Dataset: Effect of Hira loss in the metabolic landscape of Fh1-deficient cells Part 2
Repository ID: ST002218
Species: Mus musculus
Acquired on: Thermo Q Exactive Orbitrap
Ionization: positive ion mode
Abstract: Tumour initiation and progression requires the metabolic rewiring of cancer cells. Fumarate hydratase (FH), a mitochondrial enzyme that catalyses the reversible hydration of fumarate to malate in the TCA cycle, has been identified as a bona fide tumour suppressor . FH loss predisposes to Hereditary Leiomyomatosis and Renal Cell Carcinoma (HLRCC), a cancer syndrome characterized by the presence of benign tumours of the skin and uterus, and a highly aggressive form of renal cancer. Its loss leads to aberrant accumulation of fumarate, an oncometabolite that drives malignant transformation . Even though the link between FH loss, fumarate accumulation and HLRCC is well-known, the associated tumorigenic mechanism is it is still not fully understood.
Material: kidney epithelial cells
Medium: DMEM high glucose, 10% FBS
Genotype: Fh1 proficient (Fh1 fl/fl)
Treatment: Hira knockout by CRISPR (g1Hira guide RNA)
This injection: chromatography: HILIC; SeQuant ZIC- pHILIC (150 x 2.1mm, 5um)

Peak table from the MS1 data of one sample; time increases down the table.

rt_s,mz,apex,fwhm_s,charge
563,275.103,9.4e5,36,1
563,88.076,7.4e5,9,-
563,212.008,3.5e5,7,-
563,602.189,3.4e5,25,-
563,146.980,2.8e5,79,-
563,414.140,2.4e5,11,-
563,210.197,1.9e5,20,-
563,472.208,1.9e5,7,-
563,86.096,1.4e5,22,-
563,204.056,1.4e5,17,-
563,262.124,1.3e5,10,-
563,115.095,1.1e5,22,-
563,109.101,1.1e5,11,-
563,486.281,1.1e5,6,-
563,521.336,1.0e5,7,-
564,212.065,3.2e5,19,-
564,241.129,2.8e5,12,-
564,160.097,2.7e5,85,-
564,383.116,1.9e5,12,-
564,349.135,1.8e5,7,-
564,246.181,1.7e5,14,-
564,253.179,1.7e5,11,-
564,352.116,1.6e5,12,-
564,434.085,1.4e5,5,-
564,145.097,1.3e5,7,-
564,390.105,1.3e5,15,-
564,203.223,1.2e5,21,-
564,158.096,1.1e5,21,-
564,462.146,1.1e5,16,-
564,210.113,1.1e5,50,-
564,601.192,1.0e5,22,-
564,302.147,1.0e5,21,-
565,98.984,6.7e5,14,-
565,570.179,3.4e5,6,-
565,212.123,3.0e5,5,-
565,139.015,2.4e5,20,-
565,316.162,1.8e5,10,-
565,222.997,1.3e5,7,-
565,244.118,1.3e5,19,-
565,170.129,1.2e5,17,-
565,220.177,1.1e5,10,-
565,251.175,1.1e5,30,-
566,156.077,1.1e6,6,-
566,147.076,7.9e5,6,-
566,310.113,2.7e5,12,-
566,212.182,2.5e5,16,-
566,282.118,2.2e5,10,-
566,359.091,2.2e5,7,-
566,332.095,1.9e5,7,-
566,314.084,1.5e5,5,-
566,178.071,1.4e5,12,-
566,274.092,1.2e5,15,-
566,208.170,1.1e5,15,-
566,281.095,1.0e5,9,-
566,177.112,9.5e4,16,-
568,484.106,7.0e5,6,-
568,201.016,3.3e5,15,-
568,378.133,3.2e5,40,-
568,335.094,1.7e5,7,-
568,236.150,1.6e5,17,-
568,425.215,1.4e5,9,-
568,185.129,1.0e5,10,-
569,245.080,5.4e5,10,-
569,148.004,4.9e5,16,-
569,398.033,4.0e5,10,-
569,859.149,2.3e5,5,-
569,212.075,2.0e5,31,-
569,342.202,1.6e5,11,-
569,430.072,1.3e5,10,-
569,462.124,1.3e5,5,-
569,187.108,1.3e5,15,-
569,706.197,1.2e5,5,-
569,204.087,9.6e4,10,-
570,196.064,1.0e6,10,-
570,98.984,6.7e5,5,-
570,308.091,6.1e5,27,1
570,773.075,5.3e5,14,-
570,495.109,5.0e5,7,-
570,523.048,4.3e5,9,-
570,560.205,3.8e5,12,-
570,179.037,2.6e5,7,-
570,247.129,2.3e5,9,-
570,620.124,2.2e5,10,-
570,775.072,2.0e5,5,-
570,345.188,1.7e5,7,-
570,745.137,1.6e5,11,-
570,407.151,1.4e5,5,-
570,245.113,1.4e5,20,-
570,432.068,1.4e5,9,-
570,364.128,1.2e5,7,-
570,212.139,1.1e5,10,-
570,189.123,1.1e5,9,-
570,273.018,1.1e5,7,-
570,292.103,1.0e5,7,-
570,150.112,1.0e5,7,-
570,370.233,1.0e5,4,-
570,155.107,9.6e4,9,-
571,133.080,1.0e6,4,-
571,260.171,6.5e5,12,-
571,104.107,4.7e5,6,-
571,111.117,4.3e5,177,-
571,191.103,2.7e5,10,-
571,186.124,2.1e5,101,-
571,587.138,1.8e5,11,-
571,265.085,1.8e5,9,-
571,177.054,1.6e5,10,-
571,84.044,1.3e5,6,-
571,173.092,1.2e5,14,-
573,322.106,3.3e5,11,-
573,126.016,1.4e5,7,-
573,870.151,1.3e5,5,-
573,610.182,1.3e5,4,-
573,628.076,1.2e5,7,-
573,144.065,1.1e5,12,-
574,86.060,1.2e6,22,-
574,146.081,5.1e5,14,-
574,247.140,3.5e5,10,-
574,648.061,2.0e5,11,-
574,401.214,1.8e5,9,-
574,204.098,1.7e5,5,-
574,138.066,1.6e5,4,-
574,132.024,1.1e5,5,-
575,127.021,5.6e5,11,-
575,114.055,4.8e5,10,-
575,253.033,3.9e5,7,-
575,751.095,3.1e5,9,-
575,518.092,1.8e5,6,-
576,332.147,1.3e6,14,-
576,143.048,8.7e5,10,-
576,501.066,7.6e5,11,-
576,626.080,7.1e5,11,-
576,376.051,6.1e5,11,-
576,446.159,3.8e5,10,-
576,276.196,3.3e5,14,-
576,127.019,2.6e5,9,-
578,102.055,1.2e6,7,-
578,108.011,9.3e5,10,-
578,492.280,2.6e5,11,-
578,336.087,1.2e5,9,-
579,465.099,8.6e5,9,-
579,590.112,4.1e5,6,-
579,328.187,3.1e5,11,-
580,98.983,5.4e5,10,-
581,95.060,4.5e5,40,-
583,258.153,1.2e6,12,-
583,91.988,2.1e5,17,-
584,325.154,1.0e6,14,-
584,131.082,9.4e5,11,-
584,258.069,8.9e5,11,-
584,157.074,7.4e5,12,-
584,261.118,6.5e5,6,-
584,633.153,5.1e5,6,-
584,91.052,1.9e5,10,-
584,472.265,1.8e5,19,-
585,258.221,8.5e5,11,-
585,257.994,7.6e5,15,-
585,72.055,5.5e5,6,-
585,416.055,5.0e5,12,-
585,115.050,3.9e5,9,-
585,508.139,1.8e5,9,-
585,345.160,1.5e5,24,-
586,132.096,1.2e6,13,-
586,283.110,2.4e5,16,-
588,362.084,8.1e5,13,-
588,646.281,5.4e5,8,-
588,132.046,5.3e5,14,-
588,132.049,4.9e5,14,-
588,520.249,2.2e5,5,-
589,344.168,8.2e5,17,-
589,98.984,7.8e5,13,-
589,600.266,4.4e5,10,-
589,662.208,1.4e5,5,-
590,108.056,7.2e5,23,-
590,258.079,7.0e5,15,-
590,124.998,6.9e5,12,-
590,262.103,4.5e5,11,-
590,87.079,3.6e5,6,-
591,284.106,1.1e6,15,-
591,336.087,4.8e5,13,-
591,258.084,4.6e5,19,-
591,151.096,3.5e5,26,-
593,189.087,1.1e6,13,-
593,386.169,4.8e5,7,-
593,616.193,3.7e5,7,-
593,344.228,3.5e5,7,-
593,149.117,3.3e5,25,-
594,124.087,6.0e5,30,-
594,296.066,4.9e5,13,-
594,258.000,3.7e5,13,-
594,451.187,3.7e5,6,-
594,217.107,2.9e5,26,-
594,186.124,2.2e5,5,-
595,233.113,5.5e5,10,-
595,258.071,4.1e5,10,-
595,702.266,2.6e5,9,-
595,418.052,2.4e5,9,-
596,340.153,1.1e6,10,-
596,569.219,2.9e5,5,-
596,123.055,2.5e5,19,-
596,564.358,2.1e5,29,-
